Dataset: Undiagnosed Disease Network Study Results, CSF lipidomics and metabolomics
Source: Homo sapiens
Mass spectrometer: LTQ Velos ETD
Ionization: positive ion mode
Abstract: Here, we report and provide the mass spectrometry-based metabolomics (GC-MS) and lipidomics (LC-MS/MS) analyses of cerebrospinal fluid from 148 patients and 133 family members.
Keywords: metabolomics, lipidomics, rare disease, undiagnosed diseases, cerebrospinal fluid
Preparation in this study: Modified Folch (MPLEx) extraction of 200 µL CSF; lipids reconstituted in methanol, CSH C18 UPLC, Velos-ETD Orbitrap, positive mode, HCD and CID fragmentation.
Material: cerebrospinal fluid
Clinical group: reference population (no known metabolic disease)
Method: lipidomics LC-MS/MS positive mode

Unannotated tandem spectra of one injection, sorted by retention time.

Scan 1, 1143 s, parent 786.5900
|| mass || rel. int. ||
|| 184.0167 || 100 ||
|| 185.0258 || 27 ||
|| 186.0166 || 10 ||
|| 727.5272 || 2 ||
|| 728.5197 || 4 ||
|| 768.5012 || 2 ||

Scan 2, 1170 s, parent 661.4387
|| mass || rel. int. ||
|| 493.2518 || 23 ||
|| 549.3146 || 84 ||
|| 605.3774 || 100 ||
|| 661.4396 || 49 ||

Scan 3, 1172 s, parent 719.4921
|| mass || rel. int. ||
|| 184.0304 || 100 ||
|| 185.0918 || 9 ||
|| 701.3441 || 3 ||

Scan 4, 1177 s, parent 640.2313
|| mass || rel. int. ||
|| 207.0454 || 3 ||
|| 237.0296 || 100 ||
|| 311.0420 || 15 ||
|| 355.0934 || 3 ||
|| 371.0953 || 17 ||
|| 385.0769 || 6 ||
|| 445.1764 || 2 ||
|| 459.1312 || 4 ||
|| 519.1682 || 2 ||
|| 533.1370 || 2 ||
|| 622.6418 || 2 ||
|| 623.4611 || 8 ||

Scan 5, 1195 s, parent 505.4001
|| mass || rel. int. ||
|| 417.1879 || 5 ||
|| 432.4804 || 5 ||
|| 443.3040 || 5 ||
|| 445.2326 || 13 ||
|| 446.1439 || 10 ||
|| 447.3105 || 13 ||
|| 470.3122 || 5 ||
|| 474.0730 || 6 ||
|| 475.0252 || 9 ||
|| 487.3705 || 32 ||
|| 488.4063 || 19 ||
|| 496.8546 || 39 ||
|| 497.4725 || 20 ||
|| 505.4008 || 100 ||

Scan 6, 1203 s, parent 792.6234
|| mass || rel. int. ||
|| 104.1070 || 22 ||
|| 124.9997 || 5 ||
|| 184.0736 || 100 ||
|| 262.2533 || 17 ||
|| 478.3309 || 16 ||
|| 479.3331 || 3 ||
|| 651.5364 || 2 ||
|| 774.5759 || 4 ||

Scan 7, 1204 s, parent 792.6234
|| mass || rel. int. ||
|| 184.0145 || 31 ||
|| 262.2477 || 9 ||
|| 478.4054 || 40 ||
|| 479.3473 || 6 ||
|| 612.5524 || 22 ||
|| 630.6031 || 13 ||
|| 651.6038 || 60 ||
|| 663.8780 || 18 ||
|| 664.6309 || 6 ||
|| 733.5447 || 24 ||
|| 734.5417 || 40 ||
|| 756.5813 || 8 ||
|| 774.5691 || 100 ||
|| 775.5936 || 4 ||

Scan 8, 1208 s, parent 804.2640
|| mass || rel. int. ||
|| 237.0416 || 17 ||
|| 533.1666 || 2 ||
|| 754.4865 || 12 ||
|| 755.1870 || 100 ||

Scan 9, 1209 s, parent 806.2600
|| mass || rel. int. ||
|| 163.0611 || 3 ||
|| 223.0640 || 2 ||
|| 237.0798 || 100 ||
|| 238.0802 || 27 ||
|| 239.0764 || 26 ||
|| 311.0979 || 5 ||
|| 313.0962 || 3 ||

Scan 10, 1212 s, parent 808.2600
|| mass || rel. int. ||
|| 146.9821 || 4 ||
|| 163.0616 || 3 ||
|| 184.0735 || 4 ||
|| 237.0798 || 100 ||
|| 238.0802 || 50 ||
|| 239.0763 || 68 ||
|| 240.0764 || 13 ||
|| 241.0730 || 6 ||
|| 264.2689 || 7 ||
|| 265.2724 || 3 ||
|| 311.0987 || 3 ||
|| 312.0978 || 4 ||
|| 313.0971 || 7 ||
|| 314.0956 || 3 ||

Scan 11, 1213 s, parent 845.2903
|| mass || rel. int. ||
|| 478.3093 || 78 ||
|| 479.3222 || 47 ||
|| 480.3759 || 12 ||
|| 504.3431 || 91 ||
|| 505.3616 || 62 ||
|| 506.4502 || 15 ||
|| 588.3326 || 17 ||
|| 589.3737 || 13 ||
|| 760.6719 || 98 ||
|| 774.6354 || 100 ||
|| 784.7471 || 87 ||
|| 785.6372 || 65 ||
|| 798.5686 || 12 ||
|| 799.6979 || 18 ||

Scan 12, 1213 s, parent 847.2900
|| mass || rel. int. ||
|| 478.3188 || 46 ||
|| 504.3572 || 57 ||
|| 505.4527 || 43 ||
|| 549.3450 || 76 ||
|| 577.6551 || 38 ||
|| 705.3492 || 36 ||
|| 760.6220 || 38 ||
|| 762.6895 || 50 ||
|| 775.6719 || 50 ||
|| 776.5364 || 49 ||
|| 782.6113 || 44 ||
|| 787.6121 || 100 ||
|| 816.6558 || 37 ||
|| 829.5308 || 37 ||

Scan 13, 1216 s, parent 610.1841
|| mass || rel. int. ||
|| 147.0660 || 5 ||
|| 149.0453 || 15 ||
|| 221.0849 || 34 ||
|| 239.0957 || 9 ||
|| 266.9997 || 12 ||
|| 281.0520 || 21 ||
|| 285.0105 || 20 ||
|| 299.0623 || 13 ||
|| 326.9664 || 3 ||
|| 344.9772 || 3 ||
|| 355.0707 || 100 ||
|| 400.9856 || 17 ||
|| 415.0378 || 10 ||
|| 418.9965 || 4 ||

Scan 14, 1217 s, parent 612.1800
|| mass || rel. int. ||
|| 221.0735 || 5 ||
|| 223.0878 || 3 ||
|| 281.0257 || 4 ||
|| 282.0303 || 2 ||
|| 283.0429 || 4 ||
|| 355.0827 || 57 ||
|| 356.1023 || 37 ||
|| 357.0566 || 100 ||
|| 371.1069 || 3 ||
|| 373.0996 || 6 ||
|| 579.0787 || 11 ||
|| 595.0876 || 7 ||

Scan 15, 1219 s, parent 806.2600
|| mass || rel. int. ||
|| 184.0730 || 11 ||
|| 207.0681 || 4 ||
|| 211.0442 || 2 ||
|| 223.0621 || 2 ||
|| 237.0799 || 100 ||
|| 238.0801 || 22 ||
|| 239.0765 || 29 ||
|| 264.2697 || 6 ||
|| 311.1001 || 4 ||
|| 312.0965 || 3 ||

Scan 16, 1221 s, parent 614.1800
|| mass || rel. int. ||
|| 149.0451 || 32 ||
|| 221.0849 || 36 ||
|| 223.0813 || 35 ||
|| 268.9967 || 19 ||
|| 283.0490 || 31 ||
|| 287.0076 || 34 ||
|| 301.0600 || 18 ||
|| 355.0710 || 21 ||
|| 356.0715 || 27 ||
|| 357.0684 || 100 ||
|| 358.0690 || 44 ||
|| 359.0663 || 60 ||
|| 402.9828 || 22 ||
|| 404.9825 || 20 ||

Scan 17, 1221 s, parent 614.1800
|| mass || rel. int. ||
|| 221.0642 || 3 ||
|| 223.1277 || 4 ||
|| 283.0126 || 5 ||
|| 355.0804 || 16 ||
|| 356.1075 || 28 ||
|| 357.0708 || 100 ||
|| 358.0618 || 46 ||
|| 359.0210 || 70 ||
|| 373.0888 || 4 ||
|| 374.2083 || 3 ||
|| 375.0881 || 4 ||
|| 419.0716 || 2 ||
|| 581.0894 || 17 ||
|| 597.1917 || 10 ||

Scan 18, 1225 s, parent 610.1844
|| mass || rel. int. ||
|| 147.0661 || 4 ||
|| 149.0452 || 14 ||
|| 221.0849 || 32 ||
|| 239.0956 || 9 ||
|| 266.9996 || 12 ||
|| 281.0519 || 21 ||
|| 285.0104 || 21 ||
|| 299.0624 || 14 ||
|| 344.9773 || 3 ||
|| 355.0706 || 100 ||
|| 400.9854 || 17 ||
|| 415.0378 || 11 ||
|| 418.9960 || 4 ||
|| 489.0578 || 3 ||

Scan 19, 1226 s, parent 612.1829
|| mass || rel. int. ||
|| 149.0451 || 25 ||
|| 221.0848 || 46 ||
|| 223.0812 || 15 ||
|| 267.0004 || 15 ||
|| 281.0521 || 20 ||
|| 283.0490 || 18 ||
|| 285.0099 || 29 ||
|| 287.0076 || 21 ||
|| 301.0592 || 14 ||
|| 355.0703 || 68 ||
|| 356.0718 || 40 ||
|| 357.0683 || 100 ||
|| 402.9831 || 24 ||
|| 417.0364 || 16 ||

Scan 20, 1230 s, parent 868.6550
|| mass || rel. int. ||
|| 146.9822 || 96 ||
|| 245.1771 || 23 ||
|| 343.1929 || 43 ||
|| 504.3453 || 100 ||
|| 506.3539 || 36 ||
|| 526.3288 || 89 ||
|| 578.5308 || 22 ||
|| 600.5032 || 45 ||
|| 603.5350 || 30 ||
|| 625.5256 || 43 ||
|| 685.4177 || 24 ||
|| 724.5030 || 26 ||
|| 749.5168 || 26 ||
|| 808.5695 || 33 ||

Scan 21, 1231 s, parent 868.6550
|| mass || rel. int. ||
|| 504.3882 || 8 ||
|| 506.4118 || 6 ||
|| 526.3077 || 13 ||
|| 586.3791 || 3 ||
|| 783.6418 || 38 ||
|| 808.6524 || 42 ||
|| 809.5092 || 23 ||
|| 810.6069 || 100 ||
|| 811.4810 || 4 ||
|| 824.4447 || 4 ||
|| 832.6996 || 5 ||
|| 833.6785 || 4 ||
|| 850.8396 || 5 ||
|| 851.6711 || 4 ||

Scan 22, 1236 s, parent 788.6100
|| mass || rel. int. ||
|| 184.0612 || 100 ||
|| 185.0173 || 27 ||
|| 186.0282 || 11 ||
|| 729.3497 || 5 ||
|| 770.6865 || 3 ||
|| 771.6003 || 5 ||

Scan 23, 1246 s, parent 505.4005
|| mass || rel. int. ||
|| 357.3691 || 7 ||
|| 411.3344 || 8 ||
|| 417.2963 || 10 ||
|| 445.1623 || 15 ||
|| 446.2402 || 13 ||
|| 447.2882 || 89 ||
|| 448.5214 || 8 ||
|| 449.4160 || 20 ||
|| 469.3629 || 7 ||
|| 475.7040 || 9 ||
|| 487.2911 || 92 ||
|| 488.2581 || 63 ||
|| 496.2875 || 8 ||
|| 497.0921 || 100 ||

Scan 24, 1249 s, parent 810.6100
|| mass || rel. int. ||
|| 125.0002 || 2 ||
|| 146.9823 || 7 ||
|| 184.0738 || 100 ||
|| 185.0773 || 5 ||
|| 264.2694 || 12 ||
|| 605.5430 || 3 ||
|| 626.5218 || 3 ||
|| 627.5245 || 11 ||
|| 630.6197 || 5 ||
|| 751.5173 || 8 ||

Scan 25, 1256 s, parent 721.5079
|| mass || rel. int. ||
|| 184.1715 || 100 ||
|| 297.2744 || 27 ||
|| 475.6765 || 22 ||
|| 531.5608 || 31 ||
|| 539.3549 || 28 ||
|| 575.6162 || 33 ||
|| 594.2404 || 18 ||
|| 635.9192 || 20 ||
|| 647.3742 || 31 ||
|| 661.4423 || 37 ||
|| 663.4274 || 49 ||
|| 703.3673 || 63 ||
|| 704.7767 || 18 ||
|| 712.5508 || 34 ||

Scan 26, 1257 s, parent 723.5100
|| mass || rel. int. ||
|| 309.3161 || 4 ||
|| 451.1279 || 3 ||
|| 577.5699 || 3 ||
|| 598.6938 || 5 ||
|| 599.5328 || 49 ||
|| 607.4771 || 3 ||
|| 608.4191 || 4 ||
|| 625.7018 || 7 ||
|| 638.0668 || 3 ||
|| 663.4014 || 74 ||
|| 664.4961 || 100 ||
|| 665.5524 || 3 ||
|| 705.4153 || 58 ||
|| 706.5067 || 46 ||

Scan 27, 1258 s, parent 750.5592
|| mass || rel. int. ||
|| 124.9993 || 3 ||
|| 184.0737 || 100 ||
|| 185.0774 || 18 ||
|| 186.0777 || 4 ||
|| 607.3920 || 2 ||

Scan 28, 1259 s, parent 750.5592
|| mass || rel. int. ||
|| 184.0706 || 100 ||
|| 185.1862 || 17 ||
|| 186.2119 || 5 ||
|| 543.1533 || 4 ||
|| 609.7321 || 3 ||
|| 625.7005 || 14 ||
|| 626.6412 || 18 ||
|| 663.5267 || 25 ||
|| 664.4878 || 5 ||
|| 691.6438 || 2 ||
|| 704.7207 || 4 ||
|| 724.6148 || 3 ||
|| 732.7253 || 6 ||
|| 733.8071 || 3 ||

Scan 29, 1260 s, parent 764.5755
|| mass || rel. int. ||
|| 102.1278 || 100 ||
|| 184.0736 || 5 ||

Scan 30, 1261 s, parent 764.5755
|| mass || rel. int. ||
|| 184.0193 || 29 ||
|| 262.2839 || 19 ||
|| 378.2127 || 62 ||
|| 387.3394 || 33 ||
|| 404.2438 || 55 ||
|| 479.2435 || 20 ||
|| 582.6429 || 20 ||
|| 583.5947 || 33 ||
|| 584.4649 || 23 ||
|| 601.6823 || 20 ||
|| 663.4299 || 100 ||
|| 705.4040 || 13 ||
|| 746.6050 || 90 ||
|| 747.5694 || 21 ||

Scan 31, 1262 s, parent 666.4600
|| mass || rel. int. ||
|| 440.2062 || 8 ||
|| 441.2130 || 10 ||
|| 442.2125 || 8 ||
|| 493.1149 || 2 ||
|| 496.2699 || 32 ||
|| 497.2740 || 95 ||
|| 498.2769 || 100 ||
|| 510.0998 || 2 ||
|| 551.3145 || 3 ||
|| 552.3414 || 7 ||
|| 553.3369 || 51 ||
|| 554.3391 || 87 ||
|| 609.4022 || 9 ||
|| 610.4033 || 30 ||

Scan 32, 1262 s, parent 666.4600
|| mass || rel. int. ||
|| 553.3300 || 7 ||
|| 554.3128 || 10 ||
|| 608.5576 || 5 ||
|| 609.5893 || 45 ||
|| 610.3792 || 100 ||
|| 610.9820 || 2 ||

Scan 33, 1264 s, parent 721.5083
|| mass || rel. int. ||
|| 184.0590 || 100 ||
|| 185.0637 || 12 ||
|| 421.3814 || 10 ||
|| 437.3516 || 28 ||
|| 480.5675 || 51 ||
|| 481.4487 || 13 ||
|| 501.3274 || 9 ||
|| 522.5337 || 11 ||
|| 533.3901 || 8 ||
|| 636.1404 || 12 ||
|| 647.6297 || 14 ||
|| 662.0439 || 10 ||
|| 665.6397 || 15 ||
|| 693.7286 || 21 ||

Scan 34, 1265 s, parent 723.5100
|| mass || rel. int. ||
|| 184.0568 || 4 ||
|| 561.1049 || 2 ||
|| 593.2651 || 3 ||
|| 598.5867 || 4 ||
|| 599.5007 || 11 ||
|| 608.4741 || 3 ||
|| 625.6135 || 3 ||
|| 663.4127 || 61 ||
|| 664.4377 || 100 ||
|| 665.0710 || 3 ||
|| 665.7251 || 3 ||
|| 705.4672 || 27 ||
|| 706.5319 || 24 ||
|| 714.8871 || 3 ||

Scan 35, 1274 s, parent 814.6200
|| mass || rel. int. ||
|| 184.0545 || 100 ||
|| 185.0426 || 26 ||
|| 186.0227 || 8 ||
|| 755.6475 || 4 ||
|| 771.6300 || 4 ||
|| 796.7383 || 2 ||

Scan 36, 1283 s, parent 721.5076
|| mass || rel. int. ||
|| 184.0695 || 100 ||
|| 185.1144 || 7 ||
|| 661.3621 || 3 ||
|| 703.6904 || 5 ||

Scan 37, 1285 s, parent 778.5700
|| mass || rel. int. ||
|| 311.3489 || 4 ||
|| 364.2687 || 3 ||
|| 385.2562 || 15 ||
|| 386.2930 || 30 ||
|| 387.2566 || 21 ||
|| 389.3566 || 33 ||
|| 390.3032 || 100 ||
|| 392.3022 || 68 ||
|| 393.2938 || 88 ||
|| 394.2963 || 50 ||
|| 637.6180 || 8 ||
|| 748.8309 || 5 ||
|| 760.6035 || 59 ||
|| 761.7209 || 3 ||

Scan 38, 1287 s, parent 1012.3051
|| mass || rel. int. ||
|| 149.0453 || 19 ||
|| 221.0851 || 11 ||
|| 223.0639 || 18 ||
|| 225.0437 || 14 ||
|| 237.0797 || 76 ||
|| 266.9994 || 28 ||
|| 281.0518 || 46 ||
|| 285.0103 || 56 ||
|| 299.0617 || 31 ||
|| 341.0182 || 63 ||
|| 355.0705 || 100 ||
|| 359.0295 || 41 ||
|| 415.0393 || 9 ||
|| 429.0894 || 11 ||

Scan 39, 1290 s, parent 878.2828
|| mass || rel. int. ||
|| 237.1082 || 16 ||
|| 311.1271 || 2 ||
|| 607.1843 || 4 ||
|| 828.3699 || 12 ||
|| 829.3027 || 100 ||

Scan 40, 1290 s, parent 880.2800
|| mass || rel. int. ||
|| 163.0608 || 5 ||
|| 207.0689 || 3 ||
|| 223.0643 || 4 ||
|| 237.0799 || 100 ||
|| 238.0805 || 27 ||
|| 239.0764 || 22 ||
|| 311.0988 || 6 ||
|| 312.0998 || 3 ||
|| 313.0959 || 2 ||

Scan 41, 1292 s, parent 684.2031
|| mass || rel. int. ||
|| 147.0660 || 9 ||
|| 149.0453 || 25 ||
|| 207.0329 || 9 ||
|| 221.0850 || 44 ||
|| 225.0435 || 26 ||
|| 239.0957 || 12 ||
|| 281.0520 || 18 ||
|| 285.0106 || 16 ||
|| 299.0624 || 11 ||
|| 341.0187 || 100 ||
|| 355.0708 || 63 ||
|| 359.0295 || 64 ||
|| 400.9855 || 17 ||
|| 429.0899 || 37 ||

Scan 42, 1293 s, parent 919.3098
|| mass || rel. int. ||
|| 492.4146 || 67 ||
|| 733.6555 || 38 ||
|| 768.7555 || 57 ||
|| 769.8054 || 100 ||
|| 818.7702 || 93 ||
|| 834.0045 || 43 ||
|| 834.9268 || 81 ||
|| 844.7964 || 29 ||
|| 858.6899 || 37 ||
|| 859.6156 || 76 ||
|| 860.7837 || 60 ||
|| 861.7995 || 76 ||
|| 900.9540 || 38 ||
|| 901.8303 || 48 ||

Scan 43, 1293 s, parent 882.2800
|| mass || rel. int. ||
|| 163.0604 || 5 ||
|| 207.0680 || 2 ||
|| 223.0648 || 4 ||
|| 225.0589 || 2 ||
|| 237.0797 || 100 ||
|| 238.0802 || 45 ||
|| 239.0763 || 60 ||
|| 240.0776 || 11 ||
|| 241.0726 || 4 ||
|| 281.0494 || 2 ||
|| 311.0981 || 4 ||
|| 312.0988 || 3 ||
|| 313.0952 || 5 ||

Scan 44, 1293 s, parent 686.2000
|| mass || rel. int. ||
|| 149.0451 || 53 ||
|| 221.0848 || 65 ||
|| 225.0435 || 41 ||
|| 285.0104 || 26 ||
|| 341.0184 || 100 ||
|| 342.0191 || 64 ||
|| 343.0163 || 97 ||
|| 355.0706 || 55 ||
|| 356.0712 || 34 ||
|| 357.0686 || 55 ||
|| 359.0295 || 63 ||
|| 360.0299 || 38 ||
|| 361.0270 || 63 ||
|| 431.0876 || 33 ||

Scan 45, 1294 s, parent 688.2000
|| mass || rel. int. ||
|| 149.0452 || 36 ||
|| 221.0848 || 39 ||
|| 223.0807 || 35 ||
|| 341.0181 || 35 ||
|| 342.0189 || 43 ||
|| 343.0163 || 100 ||
|| 344.0164 || 44 ||
|| 345.0146 || 39 ||
|| 357.0687 || 63 ||
|| 358.0692 || 29 ||
|| 361.0270 || 63 ||
|| 362.0270 || 25 ||
|| 363.0248 || 26 ||
|| 431.0874 || 34 ||

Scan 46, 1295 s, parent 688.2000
|| mass || rel. int. ||
|| 342.2342 || 6 ||
|| 343.0550 || 11 ||
|| 344.0206 || 7 ||
|| 355.0230 || 6 ||
|| 356.1113 || 8 ||
|| 357.0398 || 21 ||
|| 358.0467 || 10 ||
|| 359.0545 || 11 ||
|| 429.0888 || 17 ||
|| 430.1179 || 23 ||
|| 431.0916 || 100 ||
|| 432.0876 || 53 ||
|| 433.0741 || 90 ||
|| 671.1781 || 5 ||

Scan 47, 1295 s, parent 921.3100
|| mass || rel. int. ||
|| 492.3008 || 31 ||
|| 493.3493 || 14 ||
|| 613.6582 || 9 ||
|| 619.6709 || 9 ||
|| 675.4058 || 14 ||
|| 702.7498 || 9 ||
|| 794.8927 || 13 ||
|| 836.5309 || 19 ||
|| 860.7070 || 59 ||
|| 861.5804 || 100 ||
|| 862.6166 || 27 ||
|| 865.3679 || 12 ||
|| 885.5273 || 9 ||
|| 903.6298 || 34 ||

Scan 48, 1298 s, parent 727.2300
|| mass || rel. int. ||
|| 546.1645 || 18 ||
|| 594.3726 || 21 ||
|| 597.3930 || 15 ||
|| 603.4976 || 16 ||
|| 667.5373 || 17 ||
|| 682.5281 || 14 ||
|| 683.5891 || 100 ||
|| 684.4971 || 26 ||
|| 692.5116 || 18 ||
|| 697.8558 || 17 ||
|| 708.6965 || 21 ||
|| 709.7367 || 16 ||
|| 710.5834 || 60 ||
|| 718.5923 || 40 ||

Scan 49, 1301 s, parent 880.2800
|| mass || rel. int. ||
|| 163.0607 || 4 ||
|| 237.0799 || 100 ||
|| 238.0805 || 23 ||
|| 239.0763 || 21 ||
|| 311.0983 || 6 ||
|| 312.0986 || 2 ||
|| 313.0970 || 2 ||

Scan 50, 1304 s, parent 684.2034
|| mass || rel. int. ||
|| 149.0452 || 24 ||
|| 207.0327 || 9 ||
|| 221.0849 || 41 ||
|| 225.0433 || 24 ||
|| 239.0954 || 11 ||
|| 266.9994 || 9 ||
|| 281.0518 || 17 ||
|| 285.0101 || 16 ||
|| 299.0620 || 11 ||
|| 341.0186 || 100 ||
|| 355.0705 || 58 ||
|| 359.0293 || 62 ||
|| 400.9854 || 14 ||
|| 429.0896 || 35 ||

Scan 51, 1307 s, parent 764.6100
|| mass || rel. int. ||
|| 184.0770 || 100 ||
|| 185.0669 || 26 ||
|| 186.0534 || 8 ||

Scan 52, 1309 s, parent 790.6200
|| mass || rel. int. ||
|| 184.0520 || 100 ||
|| 184.9893 || 24 ||
|| 185.9902 || 9 ||
|| 747.4313 || 3 ||

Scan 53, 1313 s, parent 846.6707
|| mass || rel. int. ||
|| 104.1074 || 6 ||
|| 146.9831 || 11 ||
|| 177.9252 || 7 ||
|| 184.0737 || 100 ||
|| 250.9409 || 9 ||
|| 283.2640 || 51 ||
|| 309.2799 || 39 ||
|| 330.6969 || 7 ||
|| 504.3456 || 66 ||
|| 505.8232 || 7 ||
|| 506.3613 || 29 ||
|| 584.5571 || 7 ||
|| 655.5031 || 7 ||
|| 665.4589 || 7 ||

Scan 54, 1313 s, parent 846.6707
|| mass || rel. int. ||
|| 184.1391 || 5 ||
|| 283.2685 || 12 ||
|| 309.3709 || 10 ||
|| 504.3243 || 36 ||
|| 506.5115 || 8 ||
|| 786.7197 || 9 ||
|| 787.5812 || 15 ||
|| 788.6883 || 100 ||
|| 810.6949 || 17 ||
|| 811.6712 || 7 ||
|| 817.1554 || 15 ||
|| 827.8409 || 6 ||
|| 828.7803 || 10 ||
|| 829.7209 || 10 ||

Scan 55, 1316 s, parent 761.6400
|| mass || rel. int. ||
|| 184.0789 || 100 ||
|| 185.0432 || 20 ||
|| 186.0310 || 4 ||
|| 742.7014 || 11 ||
|| 743.7020 || 8 ||

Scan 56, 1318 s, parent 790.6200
|| mass || rel. int. ||
|| 184.0057 || 100 ||
|| 185.0163 || 24 ||
|| 186.0373 || 10 ||

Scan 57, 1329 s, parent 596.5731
|| mass || rel. int. ||
|| 119.0231 || 100 ||
|| 255.0126 || 81 ||
|| 511.7448 || 98 ||
|| 514.5558 || 99 ||

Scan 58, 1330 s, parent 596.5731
|| mass || rel. int. ||
|| 411.3169 || 8 ||
|| 467.4293 || 52 ||
|| 509.3244 || 7 ||
|| 511.2702 || 6 ||
|| 522.3033 || 10 ||
|| 523.4010 || 61 ||
|| 536.1698 || 17 ||
|| 537.3304 || 22 ||
|| 538.4381 || 21 ||
|| 552.1766 || 9 ||
|| 561.4501 || 8 ||
|| 577.6231 || 18 ||
|| 578.5382 || 44 ||
|| 579.5374 || 100 ||

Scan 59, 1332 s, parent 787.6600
|| mass || rel. int. ||
|| 184.0587 || 100 ||
|| 185.0637 || 23 ||
|| 186.0257 || 7 ||
|| 663.6336 || 8 ||
|| 769.6820 || 24 ||

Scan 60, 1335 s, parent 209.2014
|| mass || rel. int. ||
|| 123.1591 || 3 ||
|| 149.0368 || 64 ||
|| 149.8526 || 5 ||
|| 152.1784 || 34 ||
|| 153.1469 || 28 ||
|| 163.2123 || 5 ||
|| 166.1859 || 11 ||
|| 167.0982 || 32 ||
|| 168.0411 || 5 ||
|| 173.1957 || 3 ||
|| 181.1708 || 8 ||
|| 182.2304 || 77 ||
|| 191.1206 || 100 ||
|| 192.1790 || 20 ||

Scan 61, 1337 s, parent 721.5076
|| mass || rel. int. ||
|| 111.0117 || 16 ||
|| 117.0822 || 19 ||
|| 121.0140 || 15 ||
|| 146.9949 || 15 ||
|| 184.0733 || 100 ||
|| 187.8371 || 19 ||
|| 259.8769 || 14 ||
|| 287.7733 || 15 ||
|| 289.1589 || 17 ||
|| 367.9932 || 19 ||
|| 452.3051 || 19 ||
|| 533.2751 || 17 ||
|| 608.5464 || 15 ||
|| 704.3575 || 22 ||

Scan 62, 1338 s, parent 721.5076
|| mass || rel. int. ||
|| 184.0998 || 20 ||
|| 461.3569 || 15 ||
|| 591.3685 || 24 ||
|| 633.3237 || 28 ||
|| 636.1063 || 20 ||
|| 636.7952 || 20 ||
|| 661.4229 || 85 ||
|| 662.5115 || 21 ||
|| 663.4744 || 34 ||
|| 685.3270 || 17 ||
|| 693.7777 || 17 ||
|| 701.4927 || 16 ||
|| 703.4323 || 100 ||
|| 704.4302 || 23 ||

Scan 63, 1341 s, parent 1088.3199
|| mass || rel. int. ||
|| 355.0366 || 50 ||
|| 505.1105 || 78 ||
|| 684.3625 || 41 ||
|| 739.7072 || 55 ||
|| 916.8237 || 54 ||
|| 1028.6945 || 85 ||
|| 1029.7484 || 47 ||
|| 1030.8129 || 52 ||
|| 1039.3701 || 100 ||
|| 1044.2990 || 68 ||
|| 1055.2966 || 38 ||
|| 1070.0312 || 44 ||
|| 1070.8383 || 73 ||
|| 1072.3408 || 65 ||

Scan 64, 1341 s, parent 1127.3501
|| mass || rel. int. ||
|| 351.1785 || 33 ||
|| 766.5307 || 43 ||
|| 807.8442 || 31 ||
|| 822.4876 || 33 ||
|| 954.4700 || 39 ||
|| 979.1156 || 48 ||
|| 1000.7849 || 34 ||
|| 1046.8892 || 49 ||
|| 1052.7526 || 36 ||
|| 1060.6619 || 38 ||
|| 1093.0223 || 100 ||
|| 1108.6799 || 36 ||
|| 1110.0686 || 31 ||
|| 1111.0884 || 61 ||

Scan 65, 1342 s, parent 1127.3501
|| mass || rel. int. ||
|| 509.3393 || 20 ||
|| 779.7160 || 20 ||
|| 799.6277 || 19 ||
|| 911.7099 || 15 ||
|| 1039.4913 || 18 ||
|| 1042.5585 || 39 ||
|| 1051.1321 || 26 ||
|| 1052.5618 || 18 ||
|| 1067.1825 || 40 ||
|| 1069.0417 || 26 ||
|| 1069.7341 || 35 ||
|| 1100.8915 || 38 ||
|| 1108.7816 || 20 ||
|| 1109.7798 || 100 ||

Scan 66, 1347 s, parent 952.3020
|| mass || rel. int. ||
|| 237.1239 || 15 ||
|| 311.1230 || 2 ||
|| 607.2078 || 3 ||
|| 681.2158 || 6 ||
|| 902.4119 || 14 ||
|| 903.3016 || 100 ||

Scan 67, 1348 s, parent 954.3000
|| mass || rel. int. ||
|| 163.0610 || 5 ||
|| 207.0694 || 3 ||
|| 223.0645 || 6 ||
|| 237.0801 || 100 ||
|| 238.0807 || 26 ||
|| 239.0767 || 20 ||
|| 281.0522 || 2 ||
|| 311.0989 || 6 ||
|| 312.0999 || 2 ||

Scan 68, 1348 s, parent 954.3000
|| mass || rel. int. ||
|| 237.1160 || 11 ||
|| 238.0833 || 3 ||
|| 239.0659 || 2 ||
|| 683.2336 || 3 ||
|| 903.5892 || 5 ||
|| 904.6224 || 34 ||
|| 905.3190 || 100 ||

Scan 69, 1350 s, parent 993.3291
|| mass || rel. int. ||
|| 768.6239 || 6 ||
|| 827.3173 || 6 ||
|| 830.9730 || 19 ||
|| 905.1114 || 100 ||
|| 907.7601 || 22 ||
|| 908.3685 || 6 ||
|| 929.6380 || 8 ||
|| 932.5475 || 13 ||
|| 933.8179 || 14 ||
|| 956.7028 || 8 ||
|| 968.1810 || 8 ||
|| 973.6131 || 7 ||
|| 975.1081 || 11 ||
|| 975.8625 || 33 ||

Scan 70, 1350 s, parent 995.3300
|| mass || rel. int. ||
|| 268.0957 || 11 ||
|| 697.6955 || 8 ||
|| 741.5331 || 11 ||
|| 742.7401 || 17 ||
|| 833.3314 || 7 ||
|| 865.8399 || 7 ||
|| 871.1041 || 7 ||
|| 879.5638 || 9 ||
|| 907.1085 || 100 ||
|| 935.6331 || 9 ||
|| 968.7061 || 7 ||
|| 976.9738 || 13 ||
|| 977.9791 || 7 ||
|| 978.9769 || 9 ||

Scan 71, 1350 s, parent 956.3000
|| mass || rel. int. ||
|| 163.0608 || 5 ||
|| 207.0689 || 3 ||
|| 223.0645 || 5 ||
|| 237.0799 || 100 ||
|| 238.0805 || 42 ||
|| 239.0764 || 48 ||
|| 240.0775 || 9 ||
|| 241.0731 || 3 ||
|| 311.0989 || 4 ||
|| 312.1003 || 3 ||
|| 313.0956 || 3 ||

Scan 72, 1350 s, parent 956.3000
|| mass || rel. int. ||
|| 237.0468 || 5 ||
|| 238.0680 || 2 ||
|| 239.0648 || 4 ||
|| 905.2342 || 3 ||
|| 906.4216 || 16 ||
|| 907.2508 || 100 ||

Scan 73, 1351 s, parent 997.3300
|| mass || rel. int. ||
|| 769.0469 || 18 ||
|| 834.1616 || 23 ||
|| 846.6830 || 27 ||
|| 855.1929 || 17 ||
|| 907.2105 || 17 ||
|| 908.2054 || 37 ||
|| 909.0838 || 100 ||
|| 909.8932 || 22 ||
|| 912.6876 || 34 ||
|| 936.6847 || 33 ||
|| 937.6953 || 26 ||
|| 938.7876 || 31 ||
|| 979.6619 || 73 ||
|| 981.1313 || 21 ||

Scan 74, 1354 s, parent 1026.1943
|| mass || rel. int. ||
|| 120.9664 || 35 ||
|| 149.0452 || 57 ||
|| 221.0851 || 46 ||
|| 374.2076 || 33 ||
|| 400.9857 || 28 ||
|| 460.9526 || 36 ||
|| 534.9717 || 36 ||
|| 594.9388 || 42 ||
|| 652.5403 || 30 ||
|| 654.9077 || 30 ||
|| 673.5190 || 41 ||
|| 674.5222 || 99 ||
|| 728.9245 || 100 ||
|| 742.9778 || 22 ||

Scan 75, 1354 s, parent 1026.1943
|| mass || rel. int. ||
|| 374.2301 || 5 ||
|| 375.2652 || 2 ||
|| 744.4938 || 2 ||
|| 771.5307 || 11 ||
|| 772.5236 || 28 ||
|| 773.5223 || 8 ||
|| 905.0386 || 16 ||
|| 993.0519 || 100 ||
|| 1008.1389 || 3 ||
|| 1009.1431 || 24 ||

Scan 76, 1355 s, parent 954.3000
|| mass || rel. int. ||
|| 163.0609 || 5 ||
|| 207.0698 || 3 ||
|| 223.0649 || 5 ||
|| 237.0800 || 100 ||
|| 238.0806 || 24 ||
|| 239.0764 || 19 ||
|| 311.0990 || 5 ||

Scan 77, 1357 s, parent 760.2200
|| mass || rel. int. ||
|| 149.0452 || 81 ||
|| 221.0849 || 58 ||
|| 225.0436 || 30 ||
|| 281.0521 || 100 ||
|| 282.0524 || 45 ||
|| 283.0493 || 37 ||
|| 299.0625 || 61 ||
|| 341.0187 || 55 ||
|| 342.0193 || 31 ||
|| 343.0165 || 36 ||
|| 355.0710 || 35 ||
|| 359.0296 || 40 ||
|| 415.0381 || 32 ||
|| 417.0356 || 39 ||

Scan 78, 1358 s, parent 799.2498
|| mass || rel. int. ||
|| 184.0968 || 100 ||
|| 547.5070 || 3 ||
|| 738.7642 || 4 ||
|| 739.6722 || 25 ||
|| 740.6992 || 5 ||
|| 781.1063 || 3 ||
|| 781.8456 || 17 ||

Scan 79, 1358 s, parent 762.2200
|| mass || rel. int. ||
|| 149.0452 || 100 ||
|| 221.0849 || 57 ||
|| 281.0520 || 78 ||
|| 282.0523 || 60 ||
|| 283.0493 || 88 ||
|| 299.0623 || 55 ||
|| 300.0629 || 37 ||
|| 301.0598 || 53 ||
|| 341.0186 || 42 ||
|| 342.0189 || 44 ||
|| 343.0165 || 74 ||
|| 357.0686 || 35 ||
|| 361.0274 || 46 ||
|| 417.0353 || 48 ||

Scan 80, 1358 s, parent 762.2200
|| mass || rel. int. ||
|| 281.0575 || 72 ||
|| 282.0883 || 54 ||
|| 283.0521 || 90 ||
|| 284.0511 || 28 ||
|| 301.0593 || 17 ||
|| 357.0873 || 16 ||
|| 430.1345 || 32 ||
|| 431.1100 || 54 ||
|| 432.1003 || 37 ||
|| 433.1044 || 23 ||
|| 504.1574 || 38 ||
|| 505.1614 || 100 ||
|| 506.1290 || 83 ||
|| 507.1141 || 70 ||

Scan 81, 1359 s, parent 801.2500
|| mass || rel. int. ||
|| 184.0039 || 100 ||
|| 185.0545 || 13 ||
|| 186.0142 || 3 ||
|| 548.4155 || 3 ||
|| 549.3629 || 2 ||
|| 741.6439 || 2 ||
|| 782.6795 || 19 ||
|| 783.7067 || 8 ||

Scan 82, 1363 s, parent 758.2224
|| mass || rel. int. ||
|| 147.0661 || 17 ||
|| 149.0453 || 55 ||
|| 221.0849 || 46 ||
|| 225.0434 || 26 ||
|| 239.0956 || 13 ||
|| 281.0520 || 100 ||
|| 299.0624 || 61 ||
|| 326.9664 || 14 ||
|| 341.0188 || 73 ||
|| 344.9775 || 14 ||
|| 355.0709 || 45 ||
|| 359.0296 || 46 ||
|| 415.0380 || 52 ||
|| 429.0894 || 16 ||

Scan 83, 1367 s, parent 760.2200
|| mass || rel. int. ||
|| 149.0451 || 55 ||
|| 184.0737 || 100 ||
|| 221.0845 || 39 ||
|| 281.0518 || 64 ||
|| 282.0518 || 25 ||
|| 283.0494 || 27 ||
|| 299.0622 || 42 ||
|| 301.0592 || 22 ||
|| 341.0188 || 37 ||
|| 342.0180 || 23 ||
|| 343.0161 || 32 ||
|| 355.0706 || 21 ||
|| 359.0295 || 27 ||
|| 417.0358 || 27 ||

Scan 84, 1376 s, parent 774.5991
|| mass || rel. int. ||
|| 184.0811 || 8 ||
|| 198.0390 || 100 ||
|| 757.7295 || 3 ||

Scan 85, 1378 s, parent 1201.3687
|| mass || rel. int. ||
|| 776.7650 || 21 ||
|| 836.7699 || 26 ||
|| 837.9394 || 29 ||
|| 838.8710 || 28 ||
|| 839.9100 || 100 ||
|| 852.6223 || 25 ||
|| 1084.6548 || 31 ||
|| 1117.0072 || 22 ||
|| 1118.2330 || 26 ||
|| 1120.0477 || 28 ||
|| 1141.8826 || 44 ||
|| 1142.6862 || 31 ||
|| 1184.3247 || 41 ||
|| 1184.9358 || 72 ||

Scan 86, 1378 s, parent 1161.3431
|| mass || rel. int. ||
|| 356.9507 || 34 ||
|| 427.8116 || 26 ||
|| 503.9803 || 20 ||
|| 518.6328 || 34 ||
|| 573.2653 || 24 ||
|| 761.7838 || 23 ||
|| 794.6225 || 23 ||
|| 813.6227 || 27 ||
|| 1073.5668 || 21 ||
|| 1089.2695 || 41 ||
|| 1103.6359 || 22 ||
|| 1112.3352 || 100 ||
|| 1113.3411 || 75 ||
|| 1126.4069 || 22 ||

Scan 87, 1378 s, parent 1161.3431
|| mass || rel. int. ||
|| 284.8354 || 25 ||
|| 355.0271 || 35 ||
|| 429.1104 || 65 ||
|| 504.1698 || 25 ||
|| 651.4378 || 27 ||
|| 789.6626 || 25 ||
|| 836.9401 || 26 ||
|| 845.4396 || 32 ||
|| 905.5637 || 24 ||
|| 1101.0896 || 39 ||
|| 1110.7706 || 30 ||
|| 1112.2117 || 100 ||
|| 1118.8511 || 25 ||
|| 1143.9114 || 61 ||

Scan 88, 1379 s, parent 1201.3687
|| mass || rel. int. ||
|| 835.9193 || 69 ||
|| 836.8099 || 100 ||
|| 837.6896 || 29 ||
|| 838.7355 || 48 ||
|| 839.7161 || 14 ||
|| 851.6991 || 18 ||
|| 852.8404 || 25 ||
|| 1051.8501 || 22 ||
|| 1116.4252 || 19 ||
|| 1141.3755 || 60 ||
|| 1142.1686 || 19 ||
|| 1165.8459 || 15 ||
|| 1182.9044 || 31 ||
|| 1183.8829 || 70 ||

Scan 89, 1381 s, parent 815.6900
|| mass || rel. int. ||
|| 184.0509 || 100 ||
|| 185.0473 || 27 ||
|| 186.0446 || 8 ||
|| 796.8373 || 4 ||
|| 797.7246 || 28 ||

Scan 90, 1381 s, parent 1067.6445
|| mass || rel. int. ||
|| 787.3325 || 15 ||
|| 843.3953 || 76 ||
|| 899.4578 || 96 ||
|| 955.5200 || 100 ||
|| 1011.5837 || 19 ||

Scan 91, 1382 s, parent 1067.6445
|| mass || rel. int. ||
|| 955.6636 || 21 ||
|| 1011.7177 || 100 ||
|| 1012.6022 || 12 ||
